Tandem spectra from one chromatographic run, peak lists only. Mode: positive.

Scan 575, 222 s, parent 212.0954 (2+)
质荷比 相对强度
58.066 61
72.082 45
89.060 58
90.092 34
123.011 36
133.086 52
134.104 28
194.122 24
195.123 122
212.095 999

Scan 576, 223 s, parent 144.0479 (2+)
质荷比 相对强度
65.039 13
99.027 15
112.022 15
113.030 286
114.038 9
126.037 121
126.092 18
144.048 999

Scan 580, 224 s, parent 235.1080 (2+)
质荷比 相对强度
58.066 71
86.097 999
91.055 33
118.065 64
145.076 41
147.092 65
191.082 98
217.097 144
235.108 529

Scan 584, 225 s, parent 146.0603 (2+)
质荷比 相对强度
91.055 296
115.025 55
117.058 87
118.065 999
146.060 649

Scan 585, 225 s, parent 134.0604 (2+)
质荷比 相对强度
77.934 10
79.055 74
88.022 5
105.034 64
106.066 178
116.050 7
134.060 999

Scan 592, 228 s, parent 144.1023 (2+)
质荷比 相对强度
65.040 45
98.061 39
98.097 34
99.027 59
112.022 57
113.030 999
126.037 442
126.092 276
127.076 34
144.102 248

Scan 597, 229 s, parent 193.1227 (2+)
质荷比 相对强度
79.055 94
91.055 260
105.070 335
107.086 147
119.086 75
133.101 999
147.117 526
165.128 107
175.112 202
193.122 566

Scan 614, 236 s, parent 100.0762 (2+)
质荷比 相对强度
55.055 17
56.050 126
70.066 18
72.082 28
82.066 41
83.086 10
100.076 999

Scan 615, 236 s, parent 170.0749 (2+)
质荷比 相对强度
54.035 33
55.042 32
81.045 190
82.053 89
122.072 90
123.079 391
152.071 14
153.066 46
170.075 999

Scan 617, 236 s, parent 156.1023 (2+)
质荷比 相对强度
69.071 156
86.097 241
95.086 80
97.066 63
110.061 56
110.097 71
126.092 59
128.107 73
138.091 104
156.102 999

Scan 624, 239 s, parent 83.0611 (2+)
质荷比 相对强度
55.055 16
56.499 15
64.411 19
78.386 20
78.624 19
83.061 999
85.620 18
85.668 19
85.801 19
94.205 18

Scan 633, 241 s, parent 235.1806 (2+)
质荷比 相对强度
58.066 67
86.097 999
118.066 60
145.076 36
147.092 63
191.082 81
217.098 135
235.181 458

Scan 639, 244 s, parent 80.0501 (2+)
质荷比 相对强度
53.039 14
80.050 999

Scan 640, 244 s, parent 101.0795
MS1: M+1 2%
质荷比 相对强度
56.050 46
56.058 6
57.054 84
59.061 7
71.977 7
71.992 7
77.935 8
83.069 42
101.080 999

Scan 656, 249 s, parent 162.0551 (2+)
质荷比 相对强度
89.039 27
116.050 203
134.060 9
144.045 93
162.055 999

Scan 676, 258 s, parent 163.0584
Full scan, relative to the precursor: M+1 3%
质荷比 相对强度
90.042 21
116.050 27
117.053 166
145.048 85
163.059 999

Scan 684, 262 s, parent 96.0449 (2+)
质荷比 相对强度
68.050 35
78.054 6
78.086 6
78.115 6
81.637 6
85.379 7
86.355 7
93.669 6
96.045 999
107.870 5

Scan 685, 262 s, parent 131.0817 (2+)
质荷比 相对强度
70.066 167
88.076 999
131.081 112

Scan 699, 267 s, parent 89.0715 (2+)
质荷比 相对强度
72.045 999
72.082 69
89.072 154

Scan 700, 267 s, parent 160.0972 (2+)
质荷比 相对强度
55.055 108
72.082 999
78.340 30
90.056 75
100.076 78
101.080 36
114.092 470
118.086 310
142.087 109
160.097 65

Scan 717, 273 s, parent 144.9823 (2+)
质荷比 相对强度
62.930 460
86.061 48
103.956 49
121.967 999
144.983 104

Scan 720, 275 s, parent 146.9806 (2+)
质荷比 相对强度
64.928 485
105.954 52
123.965 999
146.981 95

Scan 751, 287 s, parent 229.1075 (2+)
质荷比 相对强度
70.066 326
81.071 92
86.097 633
109.065 121
116.071 999
137.060 143
151.076 81
155.070 437
169.086 514
211.097 80

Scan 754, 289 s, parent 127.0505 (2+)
质荷比 相对强度
54.035 33
56.050 36
81.045 9
82.029 51
84.045 91
109.040 80
110.024 262
127.050 999

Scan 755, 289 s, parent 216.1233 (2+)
质荷比 相对强度
100.077 157
104.071 146
112.077 112
155.071 103
156.074 628
156.102 999
170.118 97
174.113 552
198.113 132
216.123 483

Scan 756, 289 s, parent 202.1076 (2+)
质荷比 相对强度
78.335 86
86.097 195
102.092 287
110.060 88
112.076 85
128.071 208
142.086 291
156.102 999
184.097 355
202.107 905

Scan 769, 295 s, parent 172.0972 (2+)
质荷比 相对强度
67.055 124
84.081 431
95.050 179
110.060 152
112.076 442
126.092 712
130.086 501
136.077 146
154.086 768
172.097 999

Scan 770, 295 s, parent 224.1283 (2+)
质荷比 相对强度
79.055 108
91.055 134
103.055 127
105.070 188
107.049 215
120.081 125
160.112 408
178.123 946
206.117 221
224.128 999

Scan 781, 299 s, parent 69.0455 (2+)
质荷比 相对强度
69.046 999

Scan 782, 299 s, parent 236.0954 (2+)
质荷比 相对强度
86.097 390
87.100 205
132.012 38
135.117 37
148.043 32
172.096 33
190.089 136
194.049 180
218.082 34
236.095 999

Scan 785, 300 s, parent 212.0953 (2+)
质荷比 相对强度
58.066 48
72.082 34
88.076 11
90.092 23
123.012 23
134.060 16
152.069 17
166.086 19
194.081 61
212.095 999

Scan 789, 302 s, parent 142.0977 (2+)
质荷比 相对强度
58.066 91
72.082 707
114.103 159
142.098 999

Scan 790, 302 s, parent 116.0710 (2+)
质荷比 相对强度
55.019 215
55.055 99
56.050 28
57.034 30
70.066 281
71.050 54
98.061 389
116.071 999

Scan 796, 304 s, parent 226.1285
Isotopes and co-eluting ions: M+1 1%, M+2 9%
质荷比 相对强度
69.034 355
97.029 918
110.072 322
155.070 881
156.077 217
173.081 999
180.022 292
180.066 439
191.091 561
208.116 350

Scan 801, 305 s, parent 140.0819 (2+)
质荷比 相对强度
54.035 67
81.045 774
112.076 65
122.071 277
140.082 999

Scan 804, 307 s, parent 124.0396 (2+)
质荷比 相对强度
53.039 8
78.035 36
80.050 145
96.045 84
124.040 999

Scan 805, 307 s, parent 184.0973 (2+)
质荷比 相对强度
70.066 73
110.061 36
110.097 87
124.076 34
138.055 35
138.091 610
142.087 76
156.102 104
166.086 999
184.096 730

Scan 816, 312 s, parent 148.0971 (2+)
质荷比 相对强度
70.066 218
82.007 61
88.076 382
93.966 65
106.087 214
112.076 76
121.792 77
130.087 999
148.097 83
159.074 62

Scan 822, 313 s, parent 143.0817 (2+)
质荷比 相对强度
72.082 185
73.077 118
73.085 186
79.078 48
79.103 40
82.712 39
101.071 999
115.107 52
125.072 114
143.081 372

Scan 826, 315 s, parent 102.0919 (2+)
质荷比 相对强度
57.035 214
57.071 195
67.055 272
77.943 62
78.037 54
81.367 55
84.082 999
85.066 490
85.337 52
102.092 902

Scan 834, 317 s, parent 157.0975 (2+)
质荷比 相对强度
68.050 26
70.066 31
95.061 202
96.069 51
98.061 40
111.056 73
113.071 28
116.071 385
139.087 75
157.097 999

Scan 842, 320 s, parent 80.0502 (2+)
质荷比 相对强度
53.039 17
80.050 999

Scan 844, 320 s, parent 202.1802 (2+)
质荷比 相对强度
58.066 36
62.061 56
84.081 62
85.065 40
86.097 36
102.092 267
156.102 49
184.097 20
184.134 21
202.180 999

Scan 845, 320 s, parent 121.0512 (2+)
质荷比 相对强度
67.030 16
94.041 92
121.051 999

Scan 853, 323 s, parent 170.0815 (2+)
质荷比 相对强度
58.066 72
82.066 76
100.076 84
110.060 87
124.076 151
126.055 115
128.071 142
134.060 435
152.071 999
170.082 796

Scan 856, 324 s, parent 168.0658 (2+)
质荷比 相对强度
67.055 64
94.066 133
96.045 37
122.060 200
126.055 33
138.055 48
150.055 999
168.066 544

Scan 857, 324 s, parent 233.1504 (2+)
质荷比 相对强度
56.051 149
69.071 55
74.061 999
78.639 37
86.097 993
132.102 332
154.150 45
187.145 307
215.140 147
233.150 536

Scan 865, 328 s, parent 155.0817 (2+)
质荷比 相对强度
67.055 36
68.050 40
69.034 39
83.061 75
87.045 44
95.061 754
109.066 40
109.076 112
137.071 999
155.082 978

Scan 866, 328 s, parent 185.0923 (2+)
质荷比 相对强度
120.069 246
121.076 95
121.101 57
123.055 47
137.071 44
139.087 65
149.071 471
167.081 452
167.105 25
185.092 999

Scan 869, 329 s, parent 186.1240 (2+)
质荷比 相对强度
68.050 53
84.045 36
84.081 34
112.076 308
114.067 66
126.055 43
138.055 72
140.071 999
140.106 54
186.125 497

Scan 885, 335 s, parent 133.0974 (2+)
质荷比 相对强度
55.055 801
72.082 641
73.041 550
73.066 999
85.720 237
89.753 169
90.092 416
94.078 182
98.061 403
115.086 737

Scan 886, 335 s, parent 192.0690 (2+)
质荷比 相对强度
55.019 152
86.061 661
102.038 93
105.001 390
132.048 999
133.032 370
146.060 565
174.058 338
174.114 128
192.065 176

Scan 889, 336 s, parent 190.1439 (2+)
质荷比 相对强度
69.071 77
70.066 87
86.097 69
126.128 185
144.103 112
144.138 999
162.055 154
172.097 207
172.133 108
190.144 626

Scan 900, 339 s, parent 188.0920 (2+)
质荷比 相对强度
56.050 95
84.045 282
96.081 116
98.061 60
124.076 68
128.071 107
142.086 286
152.071 70
170.081 999
188.092 395

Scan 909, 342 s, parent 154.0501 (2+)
质荷比 相对强度
68.014 48
80.050 16
95.025 63
96.045 15
108.045 53
110.061 55
113.035 37
126.055 84
136.051 54
154.050 999

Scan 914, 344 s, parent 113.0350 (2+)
质荷比 相对强度
68.050 17
70.030 364
95.025 30
95.061 147
96.009 235
113.035 999

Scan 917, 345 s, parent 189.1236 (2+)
质荷比 相对强度
55.055 126
69.071 67
72.082 939
85.048 52
86.097 999
115.040 54
115.051 201
171.085 325
189.123 145

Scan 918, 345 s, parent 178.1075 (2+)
质荷比 相对强度
58.066 108
61.012 150
84.081 211
87.027 94
102.055 153
130.086 157
132.084 253
133.032 999
136.097 75
160.097 148

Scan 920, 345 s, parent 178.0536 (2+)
质荷比 相对强度
58.066 100
61.012 143
84.081 193
87.027 82
102.055 126
130.086 158
132.084 246
133.032 999
136.097 70
160.097 139

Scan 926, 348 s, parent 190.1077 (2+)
质荷比 相对强度
69.071 85
84.081 105
86.061 96
126.092 109
126.128 177
144.103 185
144.138 999
172.097 641
172.133 116
190.108 291

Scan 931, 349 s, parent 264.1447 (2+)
质荷比 相对强度
86.097 54
87.032 108
131.058 35
182.117 38
200.128 365
218.139 196
228.123 394
246.134 999

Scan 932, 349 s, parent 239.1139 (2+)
质荷比 相对强度
71.700 9
121.777 9
126.067 12
152.045 60
179.056 287
180.041 39
193.071 24
193.134 30
224.090 112
239.114 999

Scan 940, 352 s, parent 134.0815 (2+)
质荷比 相对强度
56.050 77
60.045 161
74.061 493
77.939 62
78.282 59
85.636 57
85.659 74
92.071 999
116.071 866
134.081 91

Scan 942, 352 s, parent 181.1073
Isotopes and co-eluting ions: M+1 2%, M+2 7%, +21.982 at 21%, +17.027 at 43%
质荷比 相对强度
57.035 123
59.050 215
69.034 448
71.050 59
85.031 37
87.045 999
89.060 43
101.060 40
105.055 359
135.092 48

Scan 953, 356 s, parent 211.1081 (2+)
质荷比 相对强度
55.055 172
68.050 79
80.050 143
106.066 267
150.092 999
168.102 512
176.071 352
193.098 415
194.081 320
211.109 911

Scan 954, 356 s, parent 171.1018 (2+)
质荷比 相对强度
85.066 82
89.072 88
93.071 82
107.086 94
111.081 999
125.096 84
125.108 149
153.066 92
153.091 257
171.101 296

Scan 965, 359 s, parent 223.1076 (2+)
质荷比 相对强度
55.055 67
68.050 71
80.050 15
83.050 26
123.055 78
160.100 30
162.091 32
180.102 136
205.098 92
223.108 999

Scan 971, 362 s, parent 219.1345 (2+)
质荷比 相对强度
55.055 58
60.045 496
72.082 873
74.061 56
86.097 999
120.066 55
132.102 492
173.129 494
201.126 178
219.135 471

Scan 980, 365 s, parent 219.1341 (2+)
质荷比 相对强度
55.055 188
60.045 514
72.082 999
74.061 130
86.097 884
120.066 129
132.102 469
173.129 510
201.125 177
219.135 490

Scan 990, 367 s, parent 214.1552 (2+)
质荷比 相对强度
69.071 90
86.061 148
87.045 121
104.071 33
128.082 18
146.092 495
154.065 30
168.081 77
196.094 72
214.155 999

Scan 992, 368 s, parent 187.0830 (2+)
质荷比 相对强度
70.066 62
99.056 160
115.051 999
144.077 540
169.098 70
170.056 126

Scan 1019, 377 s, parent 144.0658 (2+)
质荷比 相对强度
70.066 133
98.061 999
115.050 174
144.066 789

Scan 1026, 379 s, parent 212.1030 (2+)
质荷比 相对强度
58.066 593
72.082 469
87.045 327
90.092 340
110.072 999
123.011 402
156.077 595
166.099 407
176.071 340
194.079 443

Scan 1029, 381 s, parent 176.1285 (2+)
质荷比 相对强度
55.055 58
70.066 58
103.055 49
112.112 134
130.065 838
130.087 66
130.123 999
134.081 61
158.081 116
176.128 419

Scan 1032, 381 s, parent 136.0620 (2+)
质荷比 相对强度
92.025 11
94.041 17
119.036 101
136.062 999

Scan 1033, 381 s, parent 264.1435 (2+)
质荷比 相对强度
69.071 50
86.097 90
87.032 108
127.087 82
200.128 445
218.139 242
228.123 443
246.088 62
246.134 999
264.140 215

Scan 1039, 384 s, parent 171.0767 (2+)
质荷比 相对强度
58.066 24
72.045 14
89.072 23
95.061 92
96.069 285
97.077 62
125.071 181
125.107 24
153.066 17
171.076 999

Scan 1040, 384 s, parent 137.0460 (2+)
质荷比 相对强度
55.030 14
82.041 11
94.041 12
110.035 75
119.036 20
120.039 5
137.046 999

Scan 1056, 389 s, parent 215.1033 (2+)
质荷比 相对强度
70.066 999
72.081 67
116.071 115
126.092 54
167.082 134
169.134 53
179.082 90
187.144 92
197.092 225
215.103 551

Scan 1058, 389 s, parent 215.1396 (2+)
质荷比 相对强度
70.066 999
72.082 48
116.071 93
126.092 57
167.082 137
169.133 75
179.082 99
187.144 108
197.092 207
215.139 462

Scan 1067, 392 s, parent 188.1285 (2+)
质荷比 相对强度
55.055 170
84.045 126
100.076 147
101.060 227
124.076 172
142.123 179
152.071 151
170.081 545
170.117 289
188.128 999

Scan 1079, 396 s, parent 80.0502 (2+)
质荷比 相对强度
53.039 18
80.050 999

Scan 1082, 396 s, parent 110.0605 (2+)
质荷比 相对强度
67.043 30
82.066 37
95.037 10
110.061 999
112.040 16

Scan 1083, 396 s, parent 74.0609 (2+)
质荷比 相对强度
56.050 749
57.034 338
74.061 999

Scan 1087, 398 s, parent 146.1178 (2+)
质荷比 相对强度
56.050 40
82.066 55
84.045 122
85.089 37
86.061 77
100.076 368
100.113 999
110.061 42
128.071 61
146.118 469

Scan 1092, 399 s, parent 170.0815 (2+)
质荷比 相对强度
79.055 65
82.066 75
84.045 253
86.061 54
87.045 210
96.081 136
110.060 440
124.076 828
152.071 470
170.081 999

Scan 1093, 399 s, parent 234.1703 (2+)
质荷比 相对强度
55.055 99
59.050 38
98.097 53
99.045 34
101.060 26
116.107 50
134.118 33
216.125 50
216.159 141
234.170 999

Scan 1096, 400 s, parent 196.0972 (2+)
质荷比 相对强度
93.058 27
107.873 10
108.081 13
124.076 26
137.047 44
150.091 10
152.070 132
178.049 53
178.086 13
196.097 999

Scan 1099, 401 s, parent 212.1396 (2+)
质荷比 相对强度
58.066 144
72.082 133
84.081 275
87.045 69
90.092 91
110.072 113
123.011 98
136.076 58
194.081 161
212.140 999

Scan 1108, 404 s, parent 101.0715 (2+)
质荷比 相对强度
54.127 100
56.050 646
59.062 118
73.077 698
77.942 138
78.172 124
78.176 97
83.061 303
86.364 96
101.072 999

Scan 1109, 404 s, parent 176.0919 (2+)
质荷比 相对强度
55.055 63
72.082 47
86.061 58
98.061 51
112.112 172
116.071 78
129.105 59
130.123 999
158.081 124
176.092 138

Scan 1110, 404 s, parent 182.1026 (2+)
质荷比 相对强度
59.050 309
61.029 169
101.060 999
119.070 111
122.060 108
136.076 155
141.066 601
147.065 581
164.070 124
165.076 336

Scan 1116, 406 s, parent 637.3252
质荷比 相对强度
136.076 86
197.108 75
211.123 134
225.138 78
269.128 141
343.165 217
344.173 760
469.257 128
512.239 104
637.323 999

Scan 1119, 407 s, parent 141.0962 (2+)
质荷比 相对强度
54.035 45
68.050 61
95.061 999
96.069 870
97.077 62
123.056 131

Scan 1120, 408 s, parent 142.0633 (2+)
质荷比 相对强度
68.050 34
69.054 54
95.061 243
96.064 999
97.072 932
98.080 64
124.059 178

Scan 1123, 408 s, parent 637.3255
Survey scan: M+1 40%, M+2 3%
质荷比 相对强度
136.076 88
197.107 91
211.123 158
225.139 82
269.128 126
343.165 241
344.173 785
469.258 95
512.239 117
637.324 999

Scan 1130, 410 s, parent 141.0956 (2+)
质荷比 相对强度
54.035 36
68.050 56
95.061 999
96.069 843
97.077 61
123.056 115

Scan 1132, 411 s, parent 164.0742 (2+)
质荷比 相对强度
60.045 259
61.012 315
70.066 808
86.061 282
116.071 341
118.069 866
122.081 465
133.032 999
146.081 762
164.074 753

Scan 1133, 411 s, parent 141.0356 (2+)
质荷比 相对强度
54.035 36
68.050 76
95.061 999
96.069 867
97.077 69
123.056 118

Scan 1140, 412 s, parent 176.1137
质荷比 相对强度
86.061 39
98.061 30
111.081 164
116.071 44
129.105 999
130.123 213
134.081 36
158.081 89
176.113 87

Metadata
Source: Homo sapiens
Acquired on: Thermo Q Exactive HF hybrid Orbitrap
Material: feces
Clinical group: peanut allergic
Run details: allergic infant: Allergic 8 yrs; chromatography: HILIC; SeQuant ZIC-pHILIC (150 x 2.1 mm,5um)
Study: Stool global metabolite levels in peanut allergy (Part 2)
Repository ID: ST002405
